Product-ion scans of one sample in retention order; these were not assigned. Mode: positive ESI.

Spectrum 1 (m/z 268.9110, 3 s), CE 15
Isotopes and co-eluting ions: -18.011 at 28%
Large (>20%): 123.1288 126.9214 132.9045 149.9077 160.8814 172.9598 192.8691 194.1890 197.1879 199.1573 210.8813 252.9099
Small (<20%): 182.8829 240.8694

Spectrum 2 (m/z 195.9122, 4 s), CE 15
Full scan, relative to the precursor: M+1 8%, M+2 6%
Large (>20%): 120.9546 136.9332
Small (<20%): 118.9256 121.0033 125.9628 135.1156 137.9608 139.8874 139.9497 143.0356 144.9631 154.9466 156.9764 178.9172

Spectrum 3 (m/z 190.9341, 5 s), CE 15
Large (>20%): 107.0492 132.9696 167.0476 168.9250 170.9097
Small (<20%): 104.9557

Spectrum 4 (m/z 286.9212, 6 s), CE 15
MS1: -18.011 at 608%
Large (>20%): 209.8734 227.8842
Small (<20%): 132.9020 146.9248 168.9269 192.8721 210.8703 210.8798 212.8800 229.8743 230.8820 230.8907 244.3053 245.8951

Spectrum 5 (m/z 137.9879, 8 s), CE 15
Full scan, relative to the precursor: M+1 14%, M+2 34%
Large (>20%): 100.9566 121.0329

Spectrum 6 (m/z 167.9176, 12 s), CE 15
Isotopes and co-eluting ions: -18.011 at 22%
Large (>20%): 120.9526

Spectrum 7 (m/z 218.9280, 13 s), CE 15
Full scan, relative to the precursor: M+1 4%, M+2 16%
Large (>20%): 118.9197 132.9037 133.9072 134.1224 134.9441 136.9317 138.9637 156.9752 167.0381 180.9899

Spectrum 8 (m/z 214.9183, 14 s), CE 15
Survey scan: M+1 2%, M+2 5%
Large (>20%): 101.9396 118.8425 118.9213 121.9892 132.9026 134.9427 136.9217 150.9152 158.9253 167.9148 180.9891

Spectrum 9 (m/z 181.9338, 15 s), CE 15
Large (>20%): 125.1572 138.9639 152.0636 156.0399 166.2106

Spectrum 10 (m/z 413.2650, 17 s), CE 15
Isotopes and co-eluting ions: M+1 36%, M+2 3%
Large (>20%): 231.0349 249.8293 249.8390 264.8037 271.8074 272.8884 296.8159 308.7950 311.8373 330.7801 339.8204 340.8535 355.8057 413.2619

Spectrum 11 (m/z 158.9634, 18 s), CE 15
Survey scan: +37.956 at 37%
Large (>20%): 114.9497 118.6563 127.2448 133.3337 136.1567

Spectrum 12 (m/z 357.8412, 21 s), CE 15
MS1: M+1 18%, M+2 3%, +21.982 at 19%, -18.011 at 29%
Large (>20%): 135.1138 162.9122 171.8608 172.8706 238.8770 256.8196 257.8194 262.8614 277.9135 281.8650 285.8294 289.8351 299.8435 343.8403

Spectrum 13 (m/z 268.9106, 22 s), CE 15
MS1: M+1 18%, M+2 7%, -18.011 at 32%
Large (>20%): 120.9535 132.9028 132.9064 148.9248 149.9177 164.9213 166.9333 186.9000 190.8900 192.8722 203.8353 210.8789 212.9476 264.9721

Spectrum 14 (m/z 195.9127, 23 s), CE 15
Large (>20%): 117.9335 118.9204 119.0888 120.9539 138.9528 138.9611 138.9657 156.9633 165.9868 177.0720 194.1161

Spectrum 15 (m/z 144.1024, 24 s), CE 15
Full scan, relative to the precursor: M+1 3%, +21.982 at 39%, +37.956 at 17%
Large (>20%): 129.8691 144.1029

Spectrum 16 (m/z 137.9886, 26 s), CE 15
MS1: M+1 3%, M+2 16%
Large (>20%): 100.9610 101.9824 102.1172 116.1163 124.0619 131.9069 135.8855

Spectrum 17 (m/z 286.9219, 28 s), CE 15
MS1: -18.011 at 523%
Large (>20%): 209.8711 209.8756
Small (<20%): 132.9044 150.9139 192.8706 210.8739 210.8837 211.8731 224.8843 227.8834 228.8819 238.8744 245.8935 250.9007

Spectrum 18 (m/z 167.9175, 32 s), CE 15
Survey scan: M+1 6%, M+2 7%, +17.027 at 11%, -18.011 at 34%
Large (>20%): 112.9577 113.1392 129.0132 130.9320 142.9352 146.9443 149.0068 152.0961

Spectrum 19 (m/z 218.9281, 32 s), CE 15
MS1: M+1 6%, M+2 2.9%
Large (>20%): 108.9622 108.9664 109.9621 126.9734 138.9729 143.9197 144.9111 144.9459 154.9670 179.1019 182.9649 200.9739 202.2282 202.9338

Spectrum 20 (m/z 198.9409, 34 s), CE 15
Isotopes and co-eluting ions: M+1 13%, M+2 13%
Large (>20%): 108.9626 109.9635 112.9220 114.9549 127.8936 135.9839 136.9261 137.9712 140.9168 154.9352 158.9276 161.9955 172.8856 187.9121

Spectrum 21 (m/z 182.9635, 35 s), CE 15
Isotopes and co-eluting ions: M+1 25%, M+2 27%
Large (>20%): 108.9624 112.9261 124.0077 126.9713 126.9755 134.0461 135.9508 140.9170 143.0592 167.0977

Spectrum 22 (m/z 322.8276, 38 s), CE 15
Large (>20%): 156.9936 164.9330 180.9036 186.9123 196.8790 202.8822 202.8882 204.8815 212.9301 218.8600
Small (<20%): 158.9016 181.2337 196.8729 299.1859

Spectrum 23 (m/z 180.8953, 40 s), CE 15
Large (>20%): 102.9264 110.0601 112.0662 148.0193

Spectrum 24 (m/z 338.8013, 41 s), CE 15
Large (>20%): 119.0102 136.0474 138.0549 162.1156 171.0769 182.0579 182.0796 184.9780 192.0135 198.0506 208.0695 231.9760 238.0102 273.0893

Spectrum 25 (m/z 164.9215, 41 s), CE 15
Large (>20%): 122.0956 122.3711 136.0375 158.7098
Small (<20%): 114.7647 119.7093 138.0894

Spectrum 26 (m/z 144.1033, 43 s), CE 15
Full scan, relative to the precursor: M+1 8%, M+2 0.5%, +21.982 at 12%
Large (>20%): 144.1029
Small (<20%): 102.0558

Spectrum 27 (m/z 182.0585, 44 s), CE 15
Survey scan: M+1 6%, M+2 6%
Large (>20%): 122.0980 123.0538 124.9875 126.0909 136.0743 144.1016 166.0601

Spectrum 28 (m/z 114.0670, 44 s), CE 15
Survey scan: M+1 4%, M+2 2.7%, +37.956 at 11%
Large (>20%): 114.0667
Small (<20%): 114.0917 114.3096

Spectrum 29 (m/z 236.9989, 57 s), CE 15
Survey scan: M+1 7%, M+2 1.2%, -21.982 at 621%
Large (>20%): 107.0498 108.0334 109.0763 114.0669 118.0421 133.0290 134.0587 144.1046 156.9546 168.1026 177.0773 178.0625 196.0956 220.8789

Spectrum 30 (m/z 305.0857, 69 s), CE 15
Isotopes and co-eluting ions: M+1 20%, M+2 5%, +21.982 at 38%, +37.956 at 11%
Large (>20%): 173.0446
Small (<20%): 110.9736 127.0076 128.0623 130.0485 136.9309 162.0547 187.1076 190.0509 194.0122 204.8307 209.8711 221.0044 260.9838

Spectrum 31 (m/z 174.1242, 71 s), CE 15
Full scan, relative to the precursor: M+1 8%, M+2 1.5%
Large (>20%): 112.9795 118.9222 119.0476 130.0652 130.0717 131.0856 132.0690 146.0628 154.9484 160.0781 162.0160 166.8157 170.0977 174.1258

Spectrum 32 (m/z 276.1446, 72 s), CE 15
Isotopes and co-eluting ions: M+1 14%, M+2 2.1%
Large (>20%): 102.0939 125.0742 139.0026 140.9236 144.1015 148.0053 154.0027 154.9468 164.9806 170.9181 176.9122 189.0459 201.0509 215.1199

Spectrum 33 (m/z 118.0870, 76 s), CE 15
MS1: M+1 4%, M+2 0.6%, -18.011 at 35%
Large (>20%): 105.1878

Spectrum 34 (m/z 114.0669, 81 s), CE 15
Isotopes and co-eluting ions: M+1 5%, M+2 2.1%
Large (>20%): 114.0647

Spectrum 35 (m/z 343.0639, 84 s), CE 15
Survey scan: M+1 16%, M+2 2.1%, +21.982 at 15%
Large (>20%): 109.0520 135.0302 136.9318 152.0559 152.0606 167.1207 168.1007 172.0157 176.9842 181.0929 191.0193 207.9909 226.9724 267.0361

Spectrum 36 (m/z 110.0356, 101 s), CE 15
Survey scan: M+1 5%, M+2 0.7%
Large (>20%): 110.0347

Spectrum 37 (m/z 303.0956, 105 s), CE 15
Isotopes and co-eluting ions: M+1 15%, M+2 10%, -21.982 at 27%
Large (>20%): 127.0397 173.0441
Small (<20%): 110.0720 114.0554 119.0864 121.0283 128.0432 152.1454 154.1225 156.0811 182.0321 198.0876 201.1268 219.1500

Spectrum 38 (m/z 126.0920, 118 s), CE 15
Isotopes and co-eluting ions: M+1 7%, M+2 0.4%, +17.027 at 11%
Large (>20%): 110.0365

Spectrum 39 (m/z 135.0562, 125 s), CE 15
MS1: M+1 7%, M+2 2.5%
Large (>20%): 112.1114 115.1175 130.9193

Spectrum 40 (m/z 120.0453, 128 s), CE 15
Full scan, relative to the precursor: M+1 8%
Large (>20%): 118.0647

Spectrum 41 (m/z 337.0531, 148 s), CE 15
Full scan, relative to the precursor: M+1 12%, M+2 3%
Large (>20%): 116.0508 122.0591 135.0828 144.0446 182.0849 199.0191 208.1041 220.2154 237.0801 245.1275 267.1001 292.0868 303.1599 304.1694

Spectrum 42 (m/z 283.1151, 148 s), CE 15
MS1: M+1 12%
Large (>20%): 283.1158
Small (<20%): 119.0739 120.0788 123.0450 123.0526 130.0637 131.0707 138.0559 169.0757 170.0791 182.0812 194.1191 195.0485 245.0898

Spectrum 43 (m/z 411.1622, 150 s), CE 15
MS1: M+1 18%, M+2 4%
Large (>20%): 235.1305
Small (<20%): 236.1349 411.1628

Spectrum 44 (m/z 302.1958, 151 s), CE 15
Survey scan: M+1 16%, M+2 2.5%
Large (>20%): 131.0625 144.1013 145.1075 148.0817 180.1004 183.1188 218.1218 243.1234 244.0629 302.1964
Small (<20%): 137.0608 141.0686 145.1024 180.0863

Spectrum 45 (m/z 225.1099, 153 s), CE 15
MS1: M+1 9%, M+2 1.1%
Large (>20%): 102.0427 120.0848 126.1593 137.1319 145.0633 158.0861 158.8152 161.1080 174.1072 181.1024 193.0788 202.9845 203.2283 225.1084

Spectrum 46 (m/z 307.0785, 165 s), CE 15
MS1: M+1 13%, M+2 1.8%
Large (>20%): 157.9919 163.0070 172.0076 190.0200 215.9936 234.0082 266.9735
Small (<20%): 173.0111 176.0033 176.9633 181.0654 199.0723 215.9998 284.9871

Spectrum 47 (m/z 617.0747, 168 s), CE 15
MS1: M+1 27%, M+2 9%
Large (>20%): 157.9916 215.9974 234.0079 422.0219
Small (<20%): 172.0070 190.0181 216.9998 226.9699 235.0097 252.0186 313.9641 346.9895 423.0225 429.0597

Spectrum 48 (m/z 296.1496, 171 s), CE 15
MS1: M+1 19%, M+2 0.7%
Large (>20%): 105.0695 107.0493 130.0513 134.0587 135.0444 135.0685 138.0381 150.0393 151.0480 168.0486 170.0734 176.9642 181.1013 192.0503

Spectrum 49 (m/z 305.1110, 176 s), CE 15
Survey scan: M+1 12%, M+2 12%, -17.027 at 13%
Large (>20%): 103.0536 105.0704 115.0550 117.0157 136.0014 136.9549 139.0922 149.1089 150.9852 153.0251 163.0050 175.0753 182.0748 210.1311

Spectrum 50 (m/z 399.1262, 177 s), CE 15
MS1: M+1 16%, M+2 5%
Large (>20%): 120.0823 181.0851 205.0875 223.0961 227.1268
Small (<20%): 109.0651 151.0733 182.0870 195.0323 205.0829 225.1053 308.0291 381.1598 395.1497

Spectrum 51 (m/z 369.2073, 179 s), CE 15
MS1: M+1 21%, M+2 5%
Large (>20%): 369.2072
Small (<20%): 139.0096 151.0760 157.0156 175.0113 189.0549 193.1166 195.1002 198.0848 230.1601 230.1695 247.1694 291.1928 318.9329

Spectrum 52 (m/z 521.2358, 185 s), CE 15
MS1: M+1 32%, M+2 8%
Large (>20%): 157.1042 191.0716 222.1391 249.0220 280.1200 283.2142 288.0303 345.2082 346.1086 365.1129 376.1525 386.1343 452.6630 476.2260

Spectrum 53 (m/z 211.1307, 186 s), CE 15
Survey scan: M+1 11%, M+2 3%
Large (>20%): 102.0474 109.1014 116.0643 116.1469 117.0720 140.9600 140.9859 143.0532 163.0882 166.1262 169.0788 177.0612 179.0611 195.0197

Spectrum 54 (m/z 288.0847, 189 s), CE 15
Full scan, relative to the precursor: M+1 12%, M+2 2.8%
Large (>20%): 101.0384 120.9994 143.0799 157.0774 158.0829 163.0430 169.0604 172.0516 174.1002 186.0915 187.0867 214.0775 215.0788 229.0989

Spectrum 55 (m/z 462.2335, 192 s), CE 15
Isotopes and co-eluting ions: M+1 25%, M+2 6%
Large (>20%): 287.0544 287.1246 462.2324 462.2404
Small (<20%): 101.0248 141.0213 144.1016 227.1226 227.1317 249.0392 289.1410 320.1341 329.0909 349.2693

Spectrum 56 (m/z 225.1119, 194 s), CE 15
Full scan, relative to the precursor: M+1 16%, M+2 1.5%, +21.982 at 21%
Large (>20%): 131.0627 133.9828 146.9890 149.0281 150.0163 153.9104 160.9942 166.0065 168.0934 169.0729 180.0826 184.0726 188.0727 189.0235

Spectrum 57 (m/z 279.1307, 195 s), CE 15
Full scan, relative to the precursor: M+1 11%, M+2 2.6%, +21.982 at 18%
Large (>20%): 115.0540 126.1618 149.8215 151.0444 173.0289 175.0423 180.0977 197.9992 198.9325 201.0511 204.1111 217.9672 244.9107 279.1313

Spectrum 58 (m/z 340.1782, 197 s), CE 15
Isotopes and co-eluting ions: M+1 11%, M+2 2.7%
Large (>20%): 108.9632 109.0782 128.0245 128.0640 137.0588 144.1010 148.9900 181.1306 191.0931 193.0181 195.0351 259.9027 288.8836 322.1091

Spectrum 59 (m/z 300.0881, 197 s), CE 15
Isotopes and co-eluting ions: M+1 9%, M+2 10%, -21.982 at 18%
Large (>20%): 103.0558 121.0651 132.1040 133.9915 136.9309 138.0205 159.0536 188.0381 189.0560 206.0428 225.1177 237.0422 237.0769 243.0804

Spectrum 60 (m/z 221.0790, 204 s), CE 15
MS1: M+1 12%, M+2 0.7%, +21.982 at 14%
Large (>20%): 115.0567 123.0582 124.0766 133.0764 136.9356 144.0531 145.0770 145.1005 147.0482 166.0778 167.0021 174.0945 192.0357 193.0744

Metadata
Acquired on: Waters SYNAPT G2-S
